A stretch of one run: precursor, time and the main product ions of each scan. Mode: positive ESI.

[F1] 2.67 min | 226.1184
60.0456   5.0
70.0662   10.6
71.0503   3.2
86.0973   3.0
117.0554   4.8
181.0977   13.7
209.0929   100.0
210.0964   8.4
226.1194   7.1

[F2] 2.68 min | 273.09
223.0542   7.4
241.0650   100.0
242.0678   5.8
255.0796   2.3
273.0914   66.3

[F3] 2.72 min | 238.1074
72.0455   100.0
74.0610   4.3
86.0609   5.1
89.0608   3.4
102.0558   11.9
103.0398   19.0
107.0500   17.3
149.0603   9.1
175.0762   4.1
190.0873   9.5
192.1030   8.1
202.0874   6.1
220.0977   22.0
238.1083   94.3

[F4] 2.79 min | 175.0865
59.0502   0.6
88.0223   0.9
106.0658   5.2
130.0323   0.7
133.0765   11.9
134.0605   0.9
158.0844   17.1
159.0875   0.9
175.0872   100.0

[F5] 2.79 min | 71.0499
52.2056   1.4
52.3539   1.3
53.0034   17.5
53.0396   5.5
54.0349   7.7
64.6603   1.3
71.0502   100.0

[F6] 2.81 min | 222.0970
60.0455   9.0
72.0453   7.4
84.0454   8.0
102.0557   49.2
103.0399   7.5
130.0503   9.1
132.0660   38.3
144.0660   37.9
149.0238   15.0
153.0410   10.9
162.0767   57.1
176.0742   15.3
204.0875   35.2
222.0978   100.0

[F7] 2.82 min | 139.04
80.0506   4.5
83.0613   2.7
92.0502   4.7
93.0704   2.8
96.0450   3.6
97.0655   3.4
98.9849   4.8
113.0465   11.9
120.0451   100.0
121.0293   2.6
121.0401   4.2
121.0482   15.3
121.0767   28.2
139.0382   3.2

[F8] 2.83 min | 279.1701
57.0710   6.1
86.0973   100.0
87.1007   3.2
120.0814   55.6
121.0849   2.1
132.1024   2.4
149.0239   53.0
150.0269   2.2
166.0869   12.4
233.1652   4.1
279.1712   25.2

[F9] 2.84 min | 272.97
171.0771   2.7
223.0540   8.4
225.0875   3.5
241.0648   100.0
242.0680   5.4
255.0824   2.7
272.9708   21.6

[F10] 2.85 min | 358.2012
86.0974   18.3
135.0807   5.0
161.0964   12.8
191.1072   100.0
192.1102   5.1
199.1813   21.1
227.1762   18.6
245.1868   4.0
358.2031   38.5

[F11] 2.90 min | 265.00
72.0818   3.7
120.0813   4.2
223.9776   43.4
237.9931   2.0
241.9882   100.0
256.0040   33.2

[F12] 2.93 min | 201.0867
111.0561   5.0
114.0556   2.6
125.0715   2.8
137.0715   8.7
141.0663   100.0
142.0509   2.6
142.0700   4.6
142.1596   3.8
153.0665   3.7
165.0669   5.0
168.1029   3.4
183.0771   85.4
184.0811   5.0
201.0877   57.8

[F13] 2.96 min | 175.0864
88.0224   0.5
106.0659   5.0
133.0766   10.9
134.0607   1.0
156.0673   0.7
157.0601   1.4
158.0845   14.9
159.0879   0.7
175.0873   100.0

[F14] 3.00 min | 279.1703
57.0710   7.9
86.0973   100.0
87.1004   2.4
120.0814   97.9
121.0847   4.4
132.1024   4.6
149.0238   55.0
150.0270   2.4
166.0868   15.6
205.0858   2.1
233.1653   5.2
279.1711   31.1

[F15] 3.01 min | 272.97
58.0662   4.5
123.1174   2.1
126.0669   5.7
171.0771   14.1
181.0615   7.3
223.0549   5.9
225.0876   12.7
229.0650   5.6
241.0648   100.0
242.0667   4.3
255.0797   3.6
272.9709   35.6

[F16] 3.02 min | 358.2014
86.0973   16.0
135.0805   2.2
161.0966   11.2
191.1073   100.0
192.1110   7.2
199.1813   13.8
200.1398   2.3
227.1765   15.2
358.2025   39.7

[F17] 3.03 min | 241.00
60.0454   19.2
79.8981   3.1
81.0710   3.2
103.0758   3.5
123.1175   4.0
139.9147   3.7
209.0605   17.2
213.9933   100.0
223.9777   54.3
232.0038   68.2

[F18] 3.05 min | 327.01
98.9850   100.0
103.0398   6.7
116.0713   3.0
173.0604   10.9
174.0637   2.8
174.9928   54.4
251.0009   18.1
311.1711   3.3
327.0097   2.4

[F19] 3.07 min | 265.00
72.0819   4.6
120.0814   5.8
196.9670   2.2
223.9776   41.7
237.9933   2.0
241.9883   100.0
256.0040   33.4

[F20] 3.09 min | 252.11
59.0502   3.0
98.9849   3.0
117.0553   4.7
136.0623   51.9
144.0659   3.7
147.0479   13.7
192.0695   34.0
206.0852   7.2
223.9776   42.1
224.9800   2.6
241.9883   100.0
242.9911   5.5
252.1112   5.5

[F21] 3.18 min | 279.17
57.0710   11.2
86.0973   100.0
87.1006   2.0
120.0814   55.7
121.0849   3.2
132.1023   2.3
149.0238   98.6
150.0271   4.8
166.0868   15.1
167.0346   2.3
205.0871   3.1
233.1657   3.5
256.0035   3.9
279.1712   25.8

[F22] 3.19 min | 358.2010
86.0974   9.5
135.0809   2.4
161.0966   14.7
173.0967   2.2
191.1072   100.0
192.1103   5.6
199.1817   7.2
200.1402   2.1
227.1757   6.4
358.2030   36.2

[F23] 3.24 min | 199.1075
69.0709   4.0
72.0818   1.0
74.0974   38.5
86.0974   2.0
100.0765   11.2
111.1175   5.4
117.1035   0.9
127.0510   1.1
142.1226   4.4
151.0867   0.9
156.0408   3.0
168.1025   1.1
181.0981   1.8
199.1084   100.0

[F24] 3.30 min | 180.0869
60.0455   9.1
84.0454   1.4
85.0293   2.3
88.0402   3.6
102.0557   14.4
103.0397   6.0
120.0661   40.0
127.0507   1.4
134.0609   3.3
148.0401   6.1
148.0608   2.4
162.0556   3.0
162.0769   7.7
180.0884   100.0

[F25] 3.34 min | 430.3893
311.2953   90.3
312.2990   9.9
430.3904   100.0

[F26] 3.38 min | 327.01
98.9850   100.0
116.0715   2.0
173.0601   2.1
174.9927   72.9
178.0735   7.3
251.0008   29.4
327.0083   6.1

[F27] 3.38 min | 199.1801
69.0709   11.4
72.0453   2.9
74.0974   100.0
75.1006   2.5
86.0973   3.0
100.0764   29.4
111.1173   12.7
117.1031   2.5
142.1229   9.1
167.0457   10.0
181.0980   6.0
182.1547   6.9
199.1811   89.1

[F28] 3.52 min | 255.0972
60.0456   11.2
85.0294   23.9
107.0500   100.0
119.0502   10.8
133.0655   13.1
136.0622   10.0
145.0654   23.8
161.0604   10.4
165.0793   9.5
173.0604   34.0
174.0682   56.9
192.0791   16.4
207.0907   9.2
237.0885   8.2

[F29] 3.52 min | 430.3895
311.2956   87.7
312.2992   10.2
430.3911   100.0

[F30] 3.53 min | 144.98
62.9302   10.2
97.0769   2.6
103.9564   7.6
117.0707   2.4
121.9669   100.0
144.9828   4.7

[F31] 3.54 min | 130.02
57.0710   2.0
69.9934   14.9
74.0974   4.0
87.0198   100.0

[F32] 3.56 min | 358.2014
86.0976   3.8
161.0965   12.2
173.0968   2.3
191.1072   100.0
192.1106   6.1
199.1808   2.3
323.1871   2.0
358.2029   38.9

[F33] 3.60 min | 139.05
70.0410   3.0
113.0465   7.4
120.0450   5.8
121.0403   100.0
122.0438   3.8
139.0507   35.6

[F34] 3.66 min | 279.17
57.0710   10.2
86.0973   100.0
87.1009   3.0
120.0814   11.5
149.0238   86.0
150.0272   4.8
166.0867   14.5
205.0864   2.8
256.0037   3.5
279.1710   15.9

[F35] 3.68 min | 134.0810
56.0506   15.0
74.0610   100.0
75.0643   2.8
88.0402   4.7
102.0557   3.7
116.0712   4.4
134.0817   13.9

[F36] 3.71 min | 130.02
57.0710   2.1
69.9934   14.3
74.0974   3.4
84.0453   4.2
87.0198   100.0

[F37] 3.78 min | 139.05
93.0458   2.2
113.0466   4.1
121.0403   100.0
122.0438   4.5
139.0508   8.3

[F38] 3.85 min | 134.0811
56.0506   14.9
74.0611   100.0
75.0645   2.4
88.0402   4.8
102.0557   3.5
116.0713   4.6
134.0817   14.6

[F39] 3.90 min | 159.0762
60.0455   6.6
68.0505   4.8
69.0458   6.8
72.0454   4.9
81.0456   9.1
87.0449   5.3
93.0456   40.2
95.0614   7.0
96.0453   14.6
114.0556   23.4
123.0560   67.2
132.0661   42.9
141.0663   46.6
159.0770   100.0

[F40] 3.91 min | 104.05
61.0408   100.0
62.9302   2.2
104.0460   12.1

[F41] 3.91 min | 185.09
102.0921   100.0
103.0954   9.6
137.0713   2.1
185.0927   59.1

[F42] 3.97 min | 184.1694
102.0921   100.0
103.0953   3.5
184.1702   35.8

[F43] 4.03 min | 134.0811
56.0506   15.3
74.0610   100.0
75.0644   2.8
84.0454   2.1
88.0401   4.5
102.0557   3.4
116.0712   4.9
134.0816   14.7

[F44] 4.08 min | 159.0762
60.0455   17.2
69.0457   2.1
72.0454   2.7
81.0458   2.7
93.0456   13.3
95.0612   2.3
96.0451   4.6
109.0769   2.9
114.0557   9.5
123.0559   24.2
132.0661   100.0
133.0695   4.0
141.0664   14.0
159.0769   33.1

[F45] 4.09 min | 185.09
102.0921   58.3
103.0954   6.1
137.0713   2.1
167.0820   2.1
185.0927   100.0

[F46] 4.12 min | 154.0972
85.0769   5.2
95.0612   86.1
108.0816   58.3
112.0877   28.0
122.0720   5.3
123.0924   5.0
126.0920   8.2
131.9621   5.3
136.0763   10.7
136.0875   19.2
137.0954   78.6
138.0989   5.8
149.9728   5.8
154.0982   100.0

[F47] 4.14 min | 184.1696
102.0922   100.0
103.0955   2.8
184.1704   37.1

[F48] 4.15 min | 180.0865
60.0455   23.4
84.0456   5.0
85.0294   2.1
88.0402   9.7
102.0558   30.6
103.0398   7.7
120.0662   100.0
126.0560   4.9
134.0609   8.7
148.0613   8.1
151.0640   2.6
162.0559   7.4
162.0767   13.1
180.0877   88.1

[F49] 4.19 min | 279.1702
57.0711   3.7
86.0974   100.0
87.1006   2.8
120.0815   5.0
149.0240   33.4
166.0870   11.9
279.1713   13.1

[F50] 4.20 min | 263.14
56.0506   12.0
61.0116   2.9
86.0974   32.2
104.0537   100.0
132.1026   4.8
150.0590   8.5
215.1399   9.4
217.1378   6.1
263.1433   27.8

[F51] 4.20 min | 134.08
56.0506   14.0
74.0611   100.0
88.0401   4.9
102.0556   2.8
116.0715   5.0
134.0818   13.8

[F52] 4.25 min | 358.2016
135.0810   3.0
136.0625   5.9
161.0968   16.6
191.1074   100.0
192.1109   5.2
358.2032   39.9

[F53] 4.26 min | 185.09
102.0922   100.0
103.0955   8.1
185.0928   44.4

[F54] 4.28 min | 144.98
62.9301   10.7
84.0454   10.2
103.9563   6.8
121.9668   100.0
144.9828   4.9

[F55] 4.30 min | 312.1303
91.0551   24.9
149.0240   13.1
180.0887   100.0
181.0925   4.5
312.1302   2.9

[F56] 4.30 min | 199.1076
69.0710   3.1
72.0457   1.5
74.0975   31.7
83.0865   1.0
86.0973   4.1
100.0765   11.6
111.1176   4.3
138.0920   2.6
139.0871   2.1
151.0868   0.6
158.0442   1.7
175.9858   1.6
181.0984   2.3
199.1085   100.0

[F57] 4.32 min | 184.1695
102.0921   100.0
103.0954   3.1
184.1703   34.7

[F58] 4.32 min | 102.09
56.0505   1.9
58.0662   20.0
74.0610   2.7
84.0817   65.9
85.0851   2.3
102.0921   100.0

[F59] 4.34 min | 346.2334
86.0974   87.8
120.0660   7.5
142.0506   12.1
187.1447   58.4
199.1812   100.0
200.1853   3.0
212.0957   64.8
215.1397   60.0
227.1761   94.6
228.1782   3.6
233.1507   15.5
243.1353   2.5
328.2243   25.0
346.2348   14.9

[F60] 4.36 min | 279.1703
57.0710   12.4
86.0973   100.0
87.1006   3.0
120.0815   7.0
149.0238   99.0
150.0273   4.7
166.0867   13.6
167.0346   2.6
205.0867   2.8
279.1711   15.0

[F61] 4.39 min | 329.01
86.0975   4.3
98.9850   100.0
116.0713   21.1
120.0813   3.1
174.9929   46.7
176.9897   22.6
185.1658   7.1
213.1605   10.5
215.1407   6.2
229.1551   7.7
251.0012   10.2
252.9980   16.3

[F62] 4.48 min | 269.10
136.0622   100.0
137.0666   8.4

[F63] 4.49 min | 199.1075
69.0709   2.3
74.0974   20.4
83.0861   0.6
86.0972   1.5
100.0765   6.2
111.1174   2.8
139.0871   1.9
151.0871   1.3
181.0976   3.2
199.1084   100.0

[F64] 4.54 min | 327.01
98.9850   100.0
116.0712   8.0
136.0624   3.3
173.0603   30.2
174.0640   5.8
174.9928   61.5
185.1656   3.9
213.1608   3.9
229.1553   4.6
251.0008   24.2
327.0096   2.6

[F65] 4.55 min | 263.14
56.0506   12.1
86.0974   37.6
104.0536   100.0
132.1023   3.9
150.0592   7.0
215.1396   10.6
217.1375   3.6
263.1432   28.5

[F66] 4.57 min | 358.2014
86.0974   2.5
135.0808   2.9
161.0970   13.3
191.1073   100.0
192.1107   7.5
358.2028   45.0

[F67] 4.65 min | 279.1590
57.0710   13.7
86.0973   33.8
120.0816   3.8
149.0239   100.0
150.0273   5.3
166.0865   4.2
167.0345   2.4
205.0866   4.6
256.0034   2.4

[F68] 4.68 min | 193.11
59.0502   100.0
98.0972   4.2
117.0553   38.9
156.1389   4.0
174.1494   20.8
175.1523   5.4

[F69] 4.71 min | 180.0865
60.0455   24.0
69.0345   7.8
84.0454   4.3
85.0294   3.6
88.0401   9.3
102.0557   35.2
103.0400   4.1
120.0661   100.0
126.0558   3.8
133.0325   2.9
148.0607   5.4
162.0766   15.5
163.0432   3.7
180.0875   76.5

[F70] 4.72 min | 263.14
56.0506   7.6
86.0974   100.0
104.0536   55.9
150.0589   23.3
215.1405   5.2
217.1375   4.5
263.1432   32.0

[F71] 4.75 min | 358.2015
135.0809   4.8
161.0968   12.9
191.1073   100.0
192.1111   6.0
358.2026   42.4

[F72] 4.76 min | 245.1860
86.0974   100.0
87.1007   3.0
113.0353   8.3
132.1026   4.2
199.1814   2.7
245.1868   13.9

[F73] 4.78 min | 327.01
98.9850   100.0
116.0714   9.8
116.9955   2.9
141.1145   2.5
173.0604   25.1
174.0636   4.0
174.9929   53.4
185.1652   4.7
194.0278   3.0
211.1446   2.6
213.1608   5.1
215.1397   3.2
229.1554   6.1
251.0012   21.9

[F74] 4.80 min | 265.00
55.0554   2.4
72.0818   100.0
86.0974   3.8
120.0816   4.4
166.0869   25.1
223.9777   12.6
241.9883   28.2
256.0040   9.4

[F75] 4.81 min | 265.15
55.0554   2.9
72.0818   100.0
73.0852   2.6
86.0973   3.5
120.0816   4.7
166.0869   25.0
223.9777   12.5
241.9883   26.5
256.0041   8.4

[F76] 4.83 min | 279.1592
57.0710   13.2
86.0974   27.8
120.0815   4.1
149.0240   100.0
150.0271   4.0
166.0870   2.7
167.0346   2.2
205.0868   2.5

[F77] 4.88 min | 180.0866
60.0455   23.9
84.0453   5.7
85.0295   2.7
88.0402   9.9
102.0557   37.3
103.0398   6.2
120.0661   100.0
121.0696   2.8
126.0555   4.5
148.0399   5.4
148.0608   7.3
162.0766   16.9
180.0873   78.5

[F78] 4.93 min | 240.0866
60.0456   7.0
89.0608   5.8
103.0398   8.1
119.0498   4.7
121.0292   3.8
133.0864   3.7
147.0446   5.9
154.0504   3.8
165.0553   23.6
192.0663   3.0
204.0665   6.8
222.0768   47.6
223.0797   4.1
240.0874   100.0

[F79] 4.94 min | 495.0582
86.0975   4.4
113.0353   90.3
223.9777   9.0
241.9888   6.3
245.0779   22.2
245.1872   3.6
250.9887   100.0

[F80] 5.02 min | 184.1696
72.0454   3.5
101.0605   2.1
102.0922   100.0
103.0954   2.9
128.1077   50.7
129.1112   2.3
184.1703   45.6

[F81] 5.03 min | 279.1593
57.0710   12.7
86.0974   16.8
120.0815   3.7
149.0240   100.0
150.0276   4.6
166.0868   2.0
205.0869   3.7

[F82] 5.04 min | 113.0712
70.0298   7.3
71.0614   56.5
72.0454   1.2
72.0648   1.3
95.0613   10.0
96.0089   4.3
96.0691   36.2
97.0723   1.8
113.0717   100.0

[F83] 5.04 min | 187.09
83.0865   9.3
88.0225   54.9
121.0767   2.9
123.0922   5.7
128.0535   7.4
169.0801   100.0
170.0833   8.6
187.0908   18.6

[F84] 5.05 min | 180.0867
60.0455   25.9
84.0454   5.2
85.0294   3.2
88.0403   9.4
102.0558   36.9
103.0398   5.2
120.0663   100.0
121.0696   3.2
126.0555   4.5
148.0611   7.2
162.0767   18.3
180.0874   81.8

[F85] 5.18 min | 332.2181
72.0816   11.7
86.0973   100.0
98.9848   10.7
132.1029   7.5
173.1291   96.7
185.1654   40.5
199.1811   60.2
201.1240   74.2
213.1606   34.1
215.1400   9.6
219.1347   21.2
227.1760   54.2
314.2080   15.7
332.2204   15.9

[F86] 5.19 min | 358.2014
86.0970   3.9
118.0871   10.3
135.0810   5.1
161.0965   11.8
191.1073   100.0
192.1106   5.4
200.1400   12.8
228.1359   8.7
358.2021   48.5

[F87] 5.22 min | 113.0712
68.0504   2.9
69.0710   3.7
70.0297   2.5
71.0614   33.6
79.0551   4.5
95.0612   74.9
96.0692   20.9
96.0816   3.9
97.0657   1.9
113.0717   100.0

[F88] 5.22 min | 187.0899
61.0123   2.4
83.0865   4.0
87.0271   2.9
88.0224   26.7
121.0764   3.6
123.0922   6.2
128.0536   7.8
169.0799   100.0
170.0837   5.5
187.0904   16.5

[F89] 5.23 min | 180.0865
60.0455   24.7
84.0453   4.8
85.0295   2.8
88.0402   10.8
102.0558   38.4
103.0397   5.4
120.0662   100.0
121.0696   3.1
126.0556   3.8
148.0609   7.9
162.0766   19.6
180.0872   79.9

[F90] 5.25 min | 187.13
61.0118   2.3
83.0865   3.6
87.0275   2.1
88.0224   25.6
121.0766   3.3
123.0925   5.2
128.0535   5.9
169.0800   100.0
170.0835   7.1
187.1268   38.7

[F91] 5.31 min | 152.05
58.0662   10.1
59.0741   16.6
62.9769   0.5
89.0607   6.5
89.8854   0.7
92.1075   0.5
107.0860   0.7
109.0656   0.8
111.0672   3.3
120.0449   0.8
133.0688   1.1
134.0606   3.3
152.0478   100.0

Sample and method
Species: Avena barbata
Acquired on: Q Exactive
Preparation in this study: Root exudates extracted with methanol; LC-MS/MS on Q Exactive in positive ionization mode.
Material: root exudate
Time: 6 weeks
Method: positive mode, MS/MS, Q Exactive
Setting: hydroponic culture
Extract: methanol
Data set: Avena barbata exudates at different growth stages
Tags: Plant exudates, LCMS, Avena
